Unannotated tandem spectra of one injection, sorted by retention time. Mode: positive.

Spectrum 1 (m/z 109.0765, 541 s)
strong (>30%): 109.076
medium (5-30%): 99.512

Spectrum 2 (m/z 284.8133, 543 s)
strong (>30%): 80.946 95.105 240.920 241.145 242.144 267.147 279.931
medium (5-30%): 218.960

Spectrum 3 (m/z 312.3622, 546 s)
strong (>30%): 312.364
medium (5-30%): 136.005 240.148
weak (<5%): 185.979

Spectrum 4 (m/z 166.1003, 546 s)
strong (>30%): 148.087
medium (5-30%): 98.916

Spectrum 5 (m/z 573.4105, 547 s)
strong (>30%): 573.411
medium (5-30%): 117.091 229.122 234.230 242.873 242.918 298.855 344.768 379.210 392.873 413.286 420.808 467.855 507.808 508.813 508.965 537.703 540.407 570.373
weak (<5%): 125.086 390.873 526.723 528.804 566.907

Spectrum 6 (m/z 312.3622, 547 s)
strong (>30%): 312.362
medium (5-30%): 80.952 245.065 256.121 267.125 295.191

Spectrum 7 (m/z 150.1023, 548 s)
strong (>30%): 110.062 110.083 127.044

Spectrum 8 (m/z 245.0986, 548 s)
strong (>30%): 245.100
medium (5-30%): 197.987 226.180
weak (<5%): 202.969

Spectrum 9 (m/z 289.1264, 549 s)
strong (>30%): 248.127 289.123
medium (5-30%): 111.020 202.965 228.232 244.755 287.151

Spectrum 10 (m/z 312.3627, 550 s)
strong (>30%): 312.364
medium (5-30%): 128.003 173.078 176.064 211.961 294.206 310.304
weak (<5%): 254.032

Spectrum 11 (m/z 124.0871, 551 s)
strong (>30%): 124.086
weak (<5%): 119.974

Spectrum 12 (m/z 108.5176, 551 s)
strong (>30%): 108.055 108.081

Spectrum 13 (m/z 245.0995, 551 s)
strong (>30%): 227.020

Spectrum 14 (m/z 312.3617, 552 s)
strong (>30%): 312.362
medium (5-30%): 310.142
weak (<5%): 175.951 226.945 243.843

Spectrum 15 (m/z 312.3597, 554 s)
strong (>30%): 312.364
medium (5-30%): 107.963 184.890 310.123

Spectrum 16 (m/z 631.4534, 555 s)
strong (>30%): 631.451
medium (5-30%): 158.967 262.866 287.147 303.151 396.934 400.868 403.230 403.265 404.253 482.309 518.774 520.797 567.784 588.780 610.090
weak (<5%): 243.848 265.253 345.205 382.843 437.233 459.743 515.000 532.892 536.818 568.770 573.456 615.171

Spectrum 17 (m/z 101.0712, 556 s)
strong (>30%): 101.070
medium (5-30%): 100.110

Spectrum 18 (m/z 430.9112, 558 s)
strong (>30%): 96.920 226.953 273.132 294.945 295.081 300.885 326.884
medium (5-30%): 204.956 240.916 241.926 255.052 337.022 362.927 384.875 429.243 429.272

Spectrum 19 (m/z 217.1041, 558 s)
strong (>30%): 217.106
medium (5-30%): 80.948 90.978 150.977 200.928

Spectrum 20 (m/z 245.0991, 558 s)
strong (>30%): 245.100
medium (5-30%): 124.090 226.957 230.139

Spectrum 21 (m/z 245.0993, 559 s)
strong (>30%): 245.101
medium (5-30%): 124.097 125.980 160.115 187.095

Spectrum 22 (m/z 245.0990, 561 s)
strong (>30%): 124.086 245.100
medium (5-30%): 111.117 227.200

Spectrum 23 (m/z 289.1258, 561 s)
strong (>30%): 289.126
medium (5-30%): 153.053 184.884 204.922 220.992

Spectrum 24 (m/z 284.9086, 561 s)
strong (>30%): 133.084 134.090 162.014 200.922 240.229 240.921 281.898
medium (5-30%): 279.899

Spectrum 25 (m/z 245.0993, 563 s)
strong (>30%): 245.098
medium (5-30%): 90.975 183.089 228.025

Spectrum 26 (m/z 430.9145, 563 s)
strong (>30%): 158.961 205.129 226.958 227.954 294.947 296.868 300.878 342.814 362.938 384.886 386.890 428.295 428.966 429.272

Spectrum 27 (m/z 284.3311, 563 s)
strong (>30%): 284.331
medium (5-30%): 80.949 85.998 133.095 150.998 176.975 216.921 226.098 240.920

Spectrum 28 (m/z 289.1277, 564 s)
strong (>30%): 289.124
medium (5-30%): 182.904 184.888 242.920

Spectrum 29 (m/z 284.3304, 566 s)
strong (>30%): 284.332
medium (5-30%): 80.944 90.981 158.964 216.925 222.903 233.898 240.113 261.903
weak (<5%): 241.050 241.076 258.194

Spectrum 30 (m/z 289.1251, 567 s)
strong (>30%): 289.126
medium (5-30%): 153.027 206.917 228.971 241.140 242.916 287.106 287.160

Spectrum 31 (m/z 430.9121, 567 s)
strong (>30%): 158.962 158.988 226.950 300.884
medium (5-30%): 90.977 175.029 184.893 190.900 227.050 227.116 261.128 303.114 322.871 382.839 388.988 413.334 428.340 429.281 429.325

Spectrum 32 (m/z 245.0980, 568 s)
strong (>30%): 245.097
medium (5-30%): 107.965

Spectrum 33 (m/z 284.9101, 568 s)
strong (>30%): 80.954 125.113 158.965 200.924 200.971 216.920 216.943 218.932 222.907 226.089 226.133 226.866 239.155 240.911 258.168 281.905

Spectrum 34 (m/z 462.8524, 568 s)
strong (>30%): 158.857 158.965 226.958 294.942 302.872 336.949 460.245
medium (5-30%): 90.985 184.888 266.917 393.208 395.093 400.832 461.224 461.265 461.309

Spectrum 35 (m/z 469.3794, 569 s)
strong (>30%): 469.373
medium (5-30%): 161.980 164.006 231.107 266.900 285.908 287.170 287.355 300.857 303.886 317.002 333.146 335.215 335.918 400.997 405.955 420.842 422.787 422.916 424.829 448.951 449.960 450.953
weak (<5%): 104.972

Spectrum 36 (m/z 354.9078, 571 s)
strong (>30%): 80.951 82.946 90.976 158.974 175.131 216.923 217.952 218.933 226.948 284.834 297.092 308.921
medium (5-30%): 221.845 241.127

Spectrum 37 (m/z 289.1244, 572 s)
strong (>30%): 289.127
medium (5-30%): 165.102 223.900 224.901 242.892

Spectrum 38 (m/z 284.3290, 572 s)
strong (>30%): 284.331
medium (5-30%): 200.929 216.928 219.093 282.271

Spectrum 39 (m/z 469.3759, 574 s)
strong (>30%): 469.379
medium (5-30%): 162.902 190.880 200.952 305.213 319.793 332.987 377.081 400.962 421.814 422.792 422.913 423.796 427.260 455.980 467.384

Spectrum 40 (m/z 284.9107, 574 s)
strong (>30%): 82.941 90.975 218.917 222.908 240.916 283.198
medium (5-30%): 80.949 148.932 158.972 216.098 242.163 268.229 283.116

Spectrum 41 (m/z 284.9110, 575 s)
strong (>30%): 80.947 216.929 218.936 222.909 240.870 240.922 241.072
medium (5-30%): 90.974

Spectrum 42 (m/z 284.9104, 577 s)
strong (>30%): 80.946 82.945 158.012 216.924 218.932 222.907 240.923 283.160
medium (5-30%): 90.978 226.956 283.111

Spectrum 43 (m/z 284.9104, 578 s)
strong (>30%): 80.947 177.116
medium (5-30%): 90.980 219.090 226.095 228.953 245.873 258.933 262.880 283.165 283.259

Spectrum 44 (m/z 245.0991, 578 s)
strong (>30%): 245.098
medium (5-30%): 175.952 177.052 200.094 202.997 226.947 229.077 243.162

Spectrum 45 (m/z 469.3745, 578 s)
strong (>30%): 158.968 218.940 237.107 469.379
medium (5-30%): 122.938 132.986 205.115 216.918 244.902 280.904 288.168 320.036 324.912 333.198 344.807 355.069 380.849 393.824 424.818 442.780

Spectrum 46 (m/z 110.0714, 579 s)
strong (>30%): 110.072
medium (5-30%): 96.068

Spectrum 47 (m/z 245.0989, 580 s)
strong (>30%): 245.099
medium (5-30%): 120.985
weak (<5%): 242.005

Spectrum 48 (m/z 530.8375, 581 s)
strong (>30%): 90.978 204.983 222.889 226.950 278.873 294.951 295.055 303.856 330.884 336.989 361.118 362.919 380.233 382.813 397.088 463.209 465.218 480.994
medium (5-30%): 251.040 305.151 393.208

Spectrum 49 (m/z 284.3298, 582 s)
strong (>30%): 284.329
medium (5-30%): 80.947 158.964 239.143 267.134

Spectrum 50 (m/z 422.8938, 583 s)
strong (>30%): 168.112 222.909 240.920 307.075 308.911 309.905 331.887 358.849 360.851 376.904 378.861 404.984
medium (5-30%): 216.921 280.905 286.984 310.894 313.716 348.906 349.232 353.056 376.862 377.884 405.352

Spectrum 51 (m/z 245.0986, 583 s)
strong (>30%): 245.102
medium (5-30%): 106.949 110.982 153.994 184.888

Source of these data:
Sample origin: Homo sapiens
MS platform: maXis
Sample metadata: extract: ethanol-water 1:1; method: C18 reverse phase, ESI positive, maXis; material: facial skin swab; clinical group: healthy
Title: Shiseido skin samples
Accession: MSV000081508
